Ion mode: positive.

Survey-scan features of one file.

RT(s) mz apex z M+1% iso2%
1059 1414.677 2.0e1 - - -
1059 1012.775 1.8e1 - - -
1059 1178.772 7.0e1 - - -
1059 609.605 6.0e1 - - -
1059 809.861 5.4e1 - - -
1059 877.847 4.8e1 - - -
1059 685.452 4.3e1 - - -
1059 1142.729 3.6e1 - - -
1059 740.726 2.1e1 - - -
1060 688.677 5.6e1 - - -
1060 1074.743 3.5e1 - - -
1060 518.465 3.2e1 - - -
1060 585.498 3.2e1 - - -
1060 1353.770 2.5e1 - - -
1060 748.766 2.3e1 - - -
1060 619.594 6.4e1 - - -
1060 605.895 5.7e1 - - -
1060 1314.756 4.4e1 - - -
1060 1210.712 3.2e1 - - -
1060 786.806 3.0e1 - - -
1060 517.445 2.3e1 - - -
1061 672.642 6.0e1 1 58 -
1061 605.587 6.0e1 - - -
1061 443.330 2.6e1 - - -
1061 527.524 2.5e1 - - -
1061 699.662 2.5e1 - - -
1061 478.437 2.0e1 - - -
1061 623.635 4.8e1 - - -
1061 651.648 4.6e1 - - -
1061 586.523 4.3e1 - - -
1061 639.664 3.9e1 - - -
1061 1111.792 2.4e1 - - -
1061 582.855 2.0e1 - - -
1061 1280.728 1.6e1 - - -
1062 601.541 4.4e1 - - -
1062 504.454 3.6e1 - - -
1062 708.513 2.1e1 - - -
1062 766.734 1.7e1 - - -
1062 503.434 1.5e1 - - -
1062 768.726 1.3e1 - - -
